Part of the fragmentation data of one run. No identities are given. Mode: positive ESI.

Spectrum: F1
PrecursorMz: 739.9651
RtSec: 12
masses: [214.9174,232.9285,250.9391,344.8773,362.8865,380.8956,458.8554,474.8330,476.8660,492.8423]
heights: [0.98,0.50,0.46,0.82,0.44,0.64,0.51,1.00,0.46,0.67]

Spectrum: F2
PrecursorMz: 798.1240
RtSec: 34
masses: [132.0787,159.0956,160.0760,161.0784,177.1025,178.1060,622.0237]
heights: [0.07,0.05,1.00,0.20,0.93,0.09,0.13]

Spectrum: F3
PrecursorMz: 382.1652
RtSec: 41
masses: [84.9601,138.0223,156.0330,174.0443,184.0284,202.0389,203.0412,220.0491,283.0973,301.1073]
heights: [0.06,0.07,0.13,0.07,1.00,0.94,0.07,0.32,0.17,0.06]

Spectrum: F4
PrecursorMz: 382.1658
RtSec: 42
masses: [84.9609,156.0337,174.0446,184.0281,185.0286,202.0391,203.0422,220.0492,283.0960,301.1061]
heights: [0.08,0.12,0.08,1.00,0.06,0.92,0.04,0.30,0.17,0.03]

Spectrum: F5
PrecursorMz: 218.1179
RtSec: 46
masses: [100.0761,122.0574,128.0564,137.0595,138.0219,146.0661,156.0104,156.0331,174.0437,192.0526]
heights: [0.12,1.00,0.08,0.54,0.16,0.26,0.11,0.37,0.23,0.08]

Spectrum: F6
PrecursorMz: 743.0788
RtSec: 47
masses: [122.0585,644.0095,645.0123,646.0154]
heights: [0.12,1.00,0.17,0.04]

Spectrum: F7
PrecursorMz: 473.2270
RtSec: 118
masses: [116.0716,166.0510,195.0759,196.0790,223.0715,224.0754,248.1446,294.1421,322.1405,375.1896]
heights: [0.09,0.07,0.43,0.09,1.00,0.15,0.05,0.13,0.08,0.07]

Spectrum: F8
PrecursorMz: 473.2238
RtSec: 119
masses: [116.0710,144.0831,167.0807,195.0776,196.0820,223.0720,224.0738,294.1452,322.1367]
heights: [0.15,0.04,0.05,0.74,0.07,1.00,0.14,0.12,0.06]

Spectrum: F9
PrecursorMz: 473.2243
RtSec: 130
masses: [116.0704,120.0438,195.0765,196.0755,223.0708,224.0752,225.0795,232.1423,294.1449,322.1437]
heights: [0.16,0.03,0.70,0.05,1.00,0.12,0.04,0.03,0.15,0.05]

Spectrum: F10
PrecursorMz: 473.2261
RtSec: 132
masses: [116.0708,122.0595,179.0821,195.0768,196.0804,223.0711,224.0754,232.1443,294.1451,322.1385]
heights: [0.22,0.04,0.04,0.66,0.13,1.00,0.12,0.03,0.12,0.11]

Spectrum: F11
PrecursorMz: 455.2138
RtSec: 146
masses: [116.0702,166.0506,195.0771,196.0806,213.0881,223.0716,224.0731,232.1477,294.1434,322.1367]
heights: [0.11,0.04,0.79,0.13,0.03,1.00,0.15,0.05,0.09,0.07]

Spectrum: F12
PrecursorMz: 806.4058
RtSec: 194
masses: [228.1353,229.1187,233.1286,246.1418,261.1238,283.1414,301.1498,389.1824,506.2620,507.2621]
heights: [0.19,0.11,0.13,0.34,0.26,0.11,0.20,0.34,1.00,0.34]

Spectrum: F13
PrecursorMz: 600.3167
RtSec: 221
masses: [120.0829,136.0741,167.0708,177.0551,181.0498,182.0504,187.1447,209.0813,230.0774,329.1445]
heights: [0.05,0.06,0.32,0.05,1.00,0.09,0.11,0.17,0.08,0.05]

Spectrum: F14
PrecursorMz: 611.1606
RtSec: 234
masses: [70.0652,137.0594,151.0405,179.0710,181.0491,182.0531,183.1491,211.1438,344.1690,429.2688]
heights: [0.04,0.07,0.04,0.18,1.00,0.10,0.12,0.11,0.09,0.05]

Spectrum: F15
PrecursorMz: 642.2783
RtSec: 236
masses: [86.0973,136.0750,151.0388,167.0710,181.0496,182.0518,185.1681,188.0707,205.0941,209.0796]
heights: [0.03,0.13,0.05,0.16,1.00,0.09,0.03,0.03,0.03,0.15]

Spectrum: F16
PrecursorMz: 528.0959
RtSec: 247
masses: [255.0663,274.0388,275.0413,277.0468,278.0496,283.0436,293.0137,311.0229,329.0345]
heights: [0.10,0.20,0.02,1.00,0.12,0.16,0.04,0.02,0.04]

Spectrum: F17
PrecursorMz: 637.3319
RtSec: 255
masses: [120.0809,212.1027,233.1659,300.1360,341.1603,342.1451,345.1445,346.1498,359.1720,472.2477]
heights: [0.21,0.15,0.12,0.20,0.14,0.24,1.00,0.27,0.44,0.22]

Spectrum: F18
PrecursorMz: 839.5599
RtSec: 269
masses: [215.1409,286.1754,328.2217,399.2610,494.3350,512.3449,513.3465,607.4163,625.4276,626.4297]
heights: [0.33,0.26,0.24,0.66,0.40,1.00,0.25,0.25,0.37,0.26]

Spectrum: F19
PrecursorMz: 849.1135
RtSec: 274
masses: [271.0602,309.0073,339.2695,345.0286,363.0390,464.2837,465.2867,579.0601,580.0652,597.0712]
heights: [0.31,0.07,0.06,0.09,0.09,1.00,0.27,0.21,0.06,0.14]

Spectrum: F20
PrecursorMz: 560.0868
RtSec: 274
masses: [271.0602,272.0640,293.0420,294.0437,309.0084,327.0168,345.0287,363.0378,557.2925,558.2441]
heights: [1.00,0.21,0.74,0.07,0.14,0.18,0.22,0.32,0.08,0.08]

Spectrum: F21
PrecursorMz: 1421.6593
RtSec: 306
masses: [109.0292,169.0502,170.0529,211.0607,271.0816,331.1037,332.1053,421.3457,439.3570,457.3671]
heights: [0.27,1.00,0.09,0.10,0.17,0.63,0.07,0.11,0.24,0.22]

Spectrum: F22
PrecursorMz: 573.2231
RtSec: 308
masses: [164.9217,166.0869,283.0609,284.0619,291.1740,448.1388,449.1436,450.1454,536.2377]
heights: [0.04,0.22,0.19,0.04,0.04,1.00,0.26,0.06,0.02]

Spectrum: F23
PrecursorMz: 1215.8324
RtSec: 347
masses: [819.5059,820.5123,821.5243,822.5263,823.5395,824.5431,825.5466,826.5494,827.5380]
heights: [0.04,0.04,0.38,0.20,1.00,0.52,0.15,0.03,0.03]

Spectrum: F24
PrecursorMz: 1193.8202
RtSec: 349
masses: [413.2669,414.2702,415.2738,431.2778,605.3956,605.8982,803.5427,804.5466,805.5491]
heights: [1.00,0.25,0.04,0.03,0.04,0.03,0.14,0.08,0.02]

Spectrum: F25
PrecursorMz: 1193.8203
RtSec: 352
masses: [411.2537,412.2522,413.2663,414.2671,415.2797,431.2757,801.5303,802.5241,803.5350,804.5480]
heights: [0.15,0.06,1.00,0.23,0.07,0.07,0.04,0.04,0.13,0.06]

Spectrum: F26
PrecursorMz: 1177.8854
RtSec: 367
masses: [339.2687,357.2795,358.2826,359.2861,375.2897,376.2933,767.5821,785.5928,786.5961,787.6002]
heights: [0.07,1.00,0.29,0.04,0.21,0.06,0.03,0.18,0.10,0.03]

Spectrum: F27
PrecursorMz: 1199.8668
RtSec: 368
masses: [415.2825,416.2861,417.2892,433.2931,434.2966,807.5746,808.5781,809.5805]
heights: [1.00,0.25,0.04,0.12,0.03,0.17,0.10,0.03]

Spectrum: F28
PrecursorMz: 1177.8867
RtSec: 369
masses: [339.2688,357.2795,358.2827,359.2859,375.2898,376.2931,393.3001,767.5825,785.5930,786.5964]
heights: [0.13,1.00,0.53,0.07,0.34,0.09,0.04,0.06,0.25,0.14]

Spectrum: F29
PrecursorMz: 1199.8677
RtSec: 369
masses: [413.2668,414.2700,415.2826,416.2861,417.2887,433.2932,434.2962,807.5744,808.5782,809.5800]
heights: [0.19,0.05,1.00,0.25,0.04,0.13,0.03,0.18,0.09,0.03]

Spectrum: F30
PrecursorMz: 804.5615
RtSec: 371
masses: [355.2634,357.2791,410.2583,413.2667,414.2700,415.2812,416.2848,433.2936]
heights: [0.02,0.07,0.03,1.00,0.25,0.19,0.03,0.02]

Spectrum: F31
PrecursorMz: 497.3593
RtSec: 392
masses: [95.0854,125.0015,147.1174,163.1444,177.1647,184.0733,189.1649,421.3505,457.3724,497.3593]
heights: [0.05,0.05,0.04,0.04,0.04,1.00,0.04,0.05,0.05,0.57]

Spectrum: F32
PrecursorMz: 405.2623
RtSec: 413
masses: [69.0710,95.0863,121.1007,283.2656,403.2804,405.2608]
heights: [0.04,0.04,0.04,0.12,0.04,1.00]

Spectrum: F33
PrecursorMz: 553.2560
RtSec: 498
masses: [184.8891,298.3447,550.6300,551.6342,553.2582]
heights: [0.06,0.05,1.00,0.26,0.58]

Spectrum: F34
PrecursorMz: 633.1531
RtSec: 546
masses: [184.8886,225.0444,299.0586,300.0651,301.0608,311.2983,355.0692,356.0742,358.0760,633.1487]
heights: [0.09,0.08,0.04,0.05,0.05,0.05,0.11,0.05,0.05,1.00]

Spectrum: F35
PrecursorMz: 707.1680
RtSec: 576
masses: [123.0410,184.8911,197.0794,284.8112,285.0057,356.0672,357.0649,360.0283,707.1705]
heights: [0.03,0.04,0.03,0.03,0.02,0.06,0.04,0.03,1.00]

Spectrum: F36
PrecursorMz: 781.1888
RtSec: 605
masses: [82.9452,123.0414,283.0497,284.8156,287.0056,299.0620,309.1290,323.1447,355.0649,781.1876]
heights: [0.05,0.10,0.05,0.06,0.06,0.05,0.04,0.05,0.07,1.00]

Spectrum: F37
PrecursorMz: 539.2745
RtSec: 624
masses: [80.9491,123.0428,209.0800,237.1102,251.1268,253.1010,282.2806,311.1486,537.2561,537.3385]
heights: [0.08,0.10,0.09,0.10,0.09,0.08,0.36,0.08,0.19,1.00]

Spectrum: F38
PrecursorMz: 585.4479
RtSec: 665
masses: [80.9481,158.9637,175.0321,181.0825,209.0778,295.1480,582.2786,582.3681,583.3799,585.4492]
heights: [0.07,0.08,0.06,0.08,0.08,0.06,0.06,0.20,0.08,1.00]

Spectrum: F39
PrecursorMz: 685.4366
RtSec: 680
masses: [685.2884,685.4366]
heights: [0.01,1.00]

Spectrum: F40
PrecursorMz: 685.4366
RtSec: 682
masses: [685.4366]
heights: [1.00]

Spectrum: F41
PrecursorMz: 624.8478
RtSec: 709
masses: [123.0435,158.9625,216.9243,226.9498,237.1085,477.9914,540.0039,558.0142,622.0284,623.0299]
heights: [0.04,0.08,0.08,0.08,0.05,0.05,0.16,0.04,1.00,0.16]

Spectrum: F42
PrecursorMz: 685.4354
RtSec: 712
masses: [158.9629,173.0145,209.0815,218.9192,226.9489,243.9375,295.8931,323.1451,343.2211,685.4351]
heights: [0.04,0.04,0.03,0.04,0.11,0.04,0.03,0.04,0.04,1.00]

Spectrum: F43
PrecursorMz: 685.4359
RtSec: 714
masses: [132.9856,158.9649,181.0834,197.0796,216.9232,226.9493,683.3492,683.5278,683.6218,685.4355]
heights: [0.04,0.06,0.05,0.08,0.10,0.09,0.05,0.05,0.09,1.00]

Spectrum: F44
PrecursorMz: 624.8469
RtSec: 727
masses: [158.9637,216.9249,218.9201,226.9507,413.9773,477.9917,540.0084,558.0176,622.0287,623.0303]
heights: [0.06,0.08,0.03,0.13,0.02,0.03,0.10,0.04,1.00,0.17]

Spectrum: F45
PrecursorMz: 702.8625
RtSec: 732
masses: [90.9776,158.9643,226.9505,227.9520,280.8961,282.8896,294.9386,362.9261,430.9182]
heights: [0.13,0.25,1.00,0.02,0.03,0.05,0.06,0.12,0.04]

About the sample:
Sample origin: Acinonyx jubatus
Mass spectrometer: maXis
Sample: method: C18 positive ESI maXis; material: feces; time: DAY 19; health: healthy
Title: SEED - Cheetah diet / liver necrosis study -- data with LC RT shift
